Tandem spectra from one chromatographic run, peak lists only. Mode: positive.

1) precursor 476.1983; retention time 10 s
strong (>30%): 167.0553 225.0427 239.0949 295.1023 299.0613 369.1193
medium (5-30%): 91.0580 149.0451 221.0831 313.1136

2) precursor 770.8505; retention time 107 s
strong (>30%): 226.9514
medium (5-30%): 90.9771 158.9641 294.9391 362.9263 430.9136

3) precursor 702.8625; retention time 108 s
strong (>30%): 226.9512
medium (5-30%): 90.9771 158.9640 362.9256
weak (<5%): 294.9393 430.9137

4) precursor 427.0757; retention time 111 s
strong (>30%): 261.0280 279.0386 321.0489
medium (5-30%): 170.9963 201.0070 219.0174 243.0172 265.0229 291.0384 427.0774

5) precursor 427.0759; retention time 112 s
strong (>30%): 261.0277 279.0383 321.0492
medium (5-30%): 170.9964 189.0069 201.0071 243.0171 265.0227 291.0386 427.0763

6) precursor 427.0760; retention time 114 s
strong (>30%): 261.0275 279.0382 321.0499
medium (5-30%): 189.0066 201.0071 219.0179 243.0174 265.0234 291.0378 427.0750

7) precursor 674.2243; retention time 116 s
strong (>30%): 70.0658
medium (5-30%): 163.0390 165.0545 285.0769 313.0709 327.0838 384.1428 411.1053 465.1174 674.2203

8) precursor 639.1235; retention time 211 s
strong (>30%): 339.0386 357.0492
medium (5-30%): 219.0174 255.0179 279.0158 321.0264 337.3152 337.3498 357.0903 477.0674

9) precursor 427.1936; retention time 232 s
strong (>30%): 427.1932
medium (5-30%): 367.1057
weak (<5%): 69.0308 152.1754 223.0649 265.0764 265.1048 265.1402 367.0621 417.2226

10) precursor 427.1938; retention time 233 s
strong (>30%): 427.1937
medium (5-30%): 367.1064
weak (<5%): 216.0220 223.0638 247.0633 265.0761 265.1034 275.0562 283.0838 385.1165

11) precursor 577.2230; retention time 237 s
strong (>30%): 62.9824 191.0289
medium (5-30%): 409.1845
weak (<5%): 82.8766 233.7524 272.0191 431.1633

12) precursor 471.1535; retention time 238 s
strong (>30%): 309.1668 323.1160 425.1472
medium (5-30%): 147.0442 281.0338 299.0430 305.1064 341.1264 365.1271 443.0848

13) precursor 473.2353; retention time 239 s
strong (>30%): 473.2364
medium (5-30%): 311.1826 427.1635
weak (<5%): 237.0278 283.1211 293.1716 301.1322 409.1553 445.1773 455.2272

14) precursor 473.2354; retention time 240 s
strong (>30%): 311.1825 427.1635 473.2354
weak (<5%): 237.0268 274.0349 283.1220 301.1325 307.1206 409.1522 445.1750

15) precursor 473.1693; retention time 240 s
strong (>30%): 311.1825 427.1635
medium (5-30%): 409.1539 445.1739 473.1735
weak (<5%): 237.0278 274.0349 283.1210 301.1316 307.1206

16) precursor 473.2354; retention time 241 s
strong (>30%): 427.1634 473.2347
medium (5-30%): 311.1827
weak (<5%): 237.0280 274.0361 283.1211 307.1211 325.1321 409.1528 445.1744

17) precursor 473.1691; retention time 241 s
strong (>30%): 311.1825 427.1636
medium (5-30%): 283.1214 445.1725 473.1707
weak (<5%): 237.0283 274.0362 307.1207 325.1327 409.1544

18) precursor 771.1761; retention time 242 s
strong (>30%): 301.0340
medium (5-30%): 147.0442 273.0396 553.1343
weak (<5%): 245.0436 287.0545 463.0871 535.1226 609.1213

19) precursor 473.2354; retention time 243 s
strong (>30%): 473.2350
medium (5-30%): 311.1824 427.1634
weak (<5%): 283.1204 307.1199 445.1731 455.2237

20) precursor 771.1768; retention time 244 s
strong (>30%): 301.0339
medium (5-30%): 147.0438 273.0381 553.1354
weak (<5%): 229.8407 245.0454 303.0500 312.9942 535.1174 662.4821

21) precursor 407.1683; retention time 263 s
strong (>30%): 227.1640 228.1674 407.1672
medium (5-30%): 121.1013 122.1046 191.1429 192.1463 209.1534 210.1569
weak (<5%): 174.1360

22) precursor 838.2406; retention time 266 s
strong (>30%): 147.0441 301.0341 319.0443
medium (5-30%): 79.0733 123.1316 309.0968 310.0031 386.0681 747.1561

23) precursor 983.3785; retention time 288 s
strong (>30%): 285.1227 303.1334
medium (5-30%): 166.0862 204.0654 301.1172 325.1180 357.1444 627.2455 641.2589
weak (<5%): 583.2546

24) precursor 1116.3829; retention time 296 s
strong (>30%): 904.3101 932.3077 936.3391 1084.3517
medium (5-30%): 138.0910 608.2017 617.1734 742.2574 1066.3531 1116.3778

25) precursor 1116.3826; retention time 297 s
strong (>30%): 904.3106 932.3093 936.3346 1084.3533
medium (5-30%): 617.1767 742.2607 779.2303 886.2902 1066.3341 1116.3748

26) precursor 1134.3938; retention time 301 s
strong (>30%): 505.1612 598.2190 630.2418 760.2567 778.2606 922.3195 954.3426 1102.3625
medium (5-30%): 473.1346 626.2107

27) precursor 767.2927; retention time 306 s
strong (>30%): 284.1152 301.1181 302.1258 411.1538
medium (5-30%): 109.0288 204.0651 283.1081 285.1232 337.3455 393.1441

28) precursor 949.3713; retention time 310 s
strong (>30%): 917.3441
medium (5-30%): 590.2108 602.2104 719.2726 737.2822 752.2579 755.2919 764.2664 899.3326 949.3677

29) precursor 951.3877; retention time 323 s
strong (>30%): 166.0859 341.1489 453.1646 471.1749 606.2429 618.2455 624.2540 636.2551 725.3166 753.3146

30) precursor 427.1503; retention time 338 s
strong (>30%): 391.1726 427.1491
medium (5-30%): 203.0525
weak (<5%): 211.1098 337.3638 337.4009

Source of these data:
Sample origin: Monolena
Instrument: Orbitrap Fusion
Study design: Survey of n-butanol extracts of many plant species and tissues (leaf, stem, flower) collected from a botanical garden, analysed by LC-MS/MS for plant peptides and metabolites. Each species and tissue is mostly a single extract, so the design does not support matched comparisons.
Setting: botanical garden, adult live plants
Material: leaf
Data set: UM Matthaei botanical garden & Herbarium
